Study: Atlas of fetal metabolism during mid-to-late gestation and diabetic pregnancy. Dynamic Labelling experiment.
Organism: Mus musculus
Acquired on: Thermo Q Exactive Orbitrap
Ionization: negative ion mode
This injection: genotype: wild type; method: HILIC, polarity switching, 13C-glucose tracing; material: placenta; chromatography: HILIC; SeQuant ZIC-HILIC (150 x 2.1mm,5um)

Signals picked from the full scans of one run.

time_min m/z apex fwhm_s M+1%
22.91 172.0501 2.4e4 189 -
22.91 135.0660 2.3e4 118 -
22.91 153.0653 2.3e4 131 -
22.91 147.0547 2.3e4 144 -
22.91 184.0609 2.2e4 196 -
22.91 96.0439 2.2e4 115 -
22.91 154.0493 2.1e4 183 -
22.91 96.0552 2.1e4 196 -
22.91 228.0876 2.0e4 226 -
22.91 207.0872 2.0e4 150 -
22.91 404.8701 1.9e4 36 -
22.91 218.0669 1.8e4 189 -
22.91 210.0788 1.8e4 156 -
22.91 188.0449 1.6e4 88 -
22.91 157.0602 1.5e4 147 -
22.91 141.0541 1.5e4 457 -
22.96 120.0551 1.4e5 252 -
22.96 291.1986 9.6e4 10 -
22.96 82.0395 5.9e4 153 -
22.96 156.9067 5.8e4 19 -
22.96 100.0000 4.9e4 36 -
22.96 82.9730 4.5e4 19 -
22.96 108.0551 4.1e4 212 -
22.96 277.1830 4.0e4 16 -
22.96 90.0082 4.0e4 23 -
22.96 87.0548 3.8e4 121 -
22.96 646.7814 3.1e4 26 -
22.96 186.0770 2.8e4 357 -
22.96 173.0815 2.3e4 347 -
22.96 155.0809 2.0e4 219 -
22.96 109.0279 1.7e4 151 -
23.02 148.9509 1.8e5 19 -
23.02 77.9681 1.7e5 13 -
23.02 176.9401 1.7e5 16 -
23.02 269.2475 1.6e5 10 -
23.02 78.9653 1.3e5 13 -
23.02 381.2012 1.2e5 16 -
23.02 94.9822 1.1e5 10 -
23.02 232.9232 1.1e5 13 -
23.02 207.1376 1.1e5 13 -
23.02 173.9559 9.9e4 13 -
23.02 232.9356 8.3e4 10 -
23.02 79.9554 8.1e4 33 -
23.02 260.1280 7.6e4 13 -
23.02 272.0175 7.5e4 26 -
23.02 253.1433 7.4e4 10 -
23.02 194.9383 7.3e4 10 -
23.02 94.9817 6.8e4 13 -
23.02 155.9452 6.4e4 13 -
23.02 98.9503 6.2e4 10 -
23.02 351.1910 5.3e4 13 -
23.02 174.9531 4.8e4 19 -
23.02 166.0454 4.7e4 88 -
23.02 126.9034 4.1e4 54 -
23.02 250.0353 3.9e4 23 -
23.02 434.8523 3.9e4 32 -
23.02 168.0567 3.5e4 40 -
23.02 118.0030 3.2e4 19 -
23.02 248.9720 2.9e4 20 -
23.02 474.8456 2.9e4 39 -
23.02 540.8170 2.8e4 36 -
23.02 151.0747 2.5e4 13 -
23.02 110.0708 1.5e4 686 -
23.07 170.1170 1.8e5 16 -
23.07 226.1798 1.7e5 10 -
23.07 220.1454 1.5e5 13 -
23.07 114.9347 1.4e5 20 -
23.07 133.0642 1.2e5 13 -
23.07 109.9404 1.0e5 16 -
23.07 139.9365 7.6e4 13 -
23.07 235.1690 7.5e4 16 -
23.07 186.1119 7.3e4 10 -
23.07 116.9328 5.7e4 20 -
23.07 94.9758 5.1e4 23 -
23.07 111.9358 4.8e4 13 -
23.07 166.0457 4.0e4 47 -
23.07 216.9329 3.2e4 13 -
23.07 212.1641 2.1e4 13 -
23.07 163.0384 2.1e4 23 -
23.12 235.1800 1.6e5 13 -
23.12 331.2659 1.4e5 23 -
23.12 200.9558 1.0e5 50 -
23.12 134.9839 9.8e4 75 -
23.12 266.9279 9.3e4 63 -
23.12 240.9484 6.5e4 63 -
23.12 306.9202 6.1e4 59 -
23.12 254.2477 5.7e4 10 -
23.12 236.1644 4.4e4 13 -
23.12 108.0202 3.8e4 20 -
23.12 280.2633 3.7e4 10 -
23.12 332.8994 2.6e4 60 -
23.17 412.8842 1.3e4 20 -
23.23 163.1112 1.2e5 13 -
23.23 183.0798 2.8e4 17 -
23.23 150.0002 1.1e4 27 -
23.23 178.9324 1.0e4 31 -
23.23 185.9698 9.9e3 34 -
23.35 224.0816 2.4e4 24 -
23.35 838.0529 1.6e4 31 -
23.35 352.8606 1.3e4 76 -
23.35 439.8606 1.3e4 21 -
23.46 228.9423 2.1e4 41 -
23.46 243.0861 9.7e3 34 -
23.46 103.0385 9.4e3 38 -
23.46 131.9662 8.9e3 48 -
23.52 133.9901 1.1e4 48 -
23.52 154.0493 8.1e3 28 -
23.58 466.9658 1.1e4 76 -
23.58 508.8336 9.7e3 35 -
23.58 172.1407 9.6e3 31 -
23.58 224.0914 9.2e3 38 -
23.58 191.0181 8.8e3 38 -
23.63 878.2050 1.2e4 21 -
23.75 180.0320 7.5e4 113 -
23.75 120.9948 4.3e4 109 -
23.75 152.0370 4.0e4 73 -
23.75 392.8529 1.3e4 76 -
23.75 215.0912 1.2e4 31 -
23.75 248.8938 9.6e3 41 -
23.81 767.7500 1.2e4 17 -
23.81 193.0490 1.2e4 55 -
23.81 152.0449 1.1e4 55 -
23.81 732.0885 1.1e4 24 -
23.81 138.9423 1.1e4 24 -
23.81 163.0383 9.3e3 20 -
23.81 484.8475 8.7e3 17 -
23.86 166.0163 1.5e4 72 -
23.86 177.0765 1.4e4 93 -
23.86 375.8672 1.1e4 69 -
23.86 116.0336 9.8e3 62 -
23.86 98.9504 8.8e3 34 -
23.92 124.0057 2.6e4 135 -
23.92 932.6884 1.0e4 34 -
23.98 405.0281 2.1e4 45 -
23.98 403.0279 2.1e4 69 -
23.98 228.9420 1.7e4 17 -
23.98 259.1053 1.1e4 93 -
23.98 134.0707 8.8e3 31 -
24.03 189.0762 1.5e4 62 -
24.09 108.0198 1.3e4 45 -
24.09 213.1480 1.3e4 93 -
24.09 137.0227 1.1e4 41 -
24.09 125.0591 9.8e3 121 -
24.09 150.0002 9.5e3 24 -
24.09 562.7960 9.3e3 80 -
24.15 620.7799 1.1e4 48 -
24.15 825.2231 1.1e4 58 -
24.15 327.1787 9.4e3 65 -
24.20 183.1010 1.3e4 220 -
24.20 188.9463 1.3e4 38 -
24.20 142.9222 1.2e4 138 -
24.26 241.0707 1.4e4 128 -
24.26 173.1167 1.2e4 117 -
24.32 417.8597 1.5e4 76 -
24.32 404.8702 1.2e4 55 -
24.32 298.1549 1.1e4 62 -
24.32 313.1630 1.0e4 93 -
24.32 946.6611 9.9e3 31 -
24.32 116.0782 9.7e3 80 -
24.32 801.8369 8.7e3 14 -
24.37 119.0235 1.1e4 38 -
24.37 215.0911 1.1e4 31 -
24.37 257.2382 9.3e3 48 -
24.44 144.0550 1.7e4 100 -
24.44 330.1697 1.2e4 165 -
24.44 155.0333 1.0e4 83 -
24.50 228.9417 2.0e4 45 -
24.50 240.1421 1.6e4 227 -
24.50 146.0343 1.3e4 103 -
24.50 878.2050 1.2e4 48 -
24.55 248.9720 1.3e4 69 -
24.55 138.0656 1.3e4 193 -
24.55 211.1325 1.3e4 172 -
24.55 184.1077 9.6e3 45 -
24.67 279.2317 1.6e4 227 -
24.67 227.1638 1.6e4 145 -
24.67 187.1323 1.1e4 41 -
24.72 873.7078 1.2e4 17 -
24.72 331.8922 1.2e4 83 -
24.72 169.1217 1.1e4 111 -
24.72 193.0490 1.0e4 52 -
24.78 342.1329 1.2e4 38 -
24.78 315.0534 1.0e4 38 -
24.78 693.7587 9.5e3 34 -
24.78 122.0231 8.1e3 31 -
24.84 351.8883 1.3e4 127 -
24.84 461.1579 1.3e4 165 -
24.90 253.0852 1.3e4 69 -
24.90 224.0914 9.8e3 24 -
24.90 119.0235 9.4e3 31 -
24.90 126.0544 8.7e3 20 -
24.90 277.1433 8.5e3 21 -
24.96 191.1061 1.2e4 90 -
24.96 172.1407 1.2e4 66 -
24.96 522.8033 1.0e4 76 -
25.01 188.9462 1.9e4 28 -
25.01 100.9243 1.3e4 190 -
25.01 131.0697 1.3e4 83 -
25.01 155.0890 1.3e4 145 -
25.01 94.9822 1.2e4 27 -
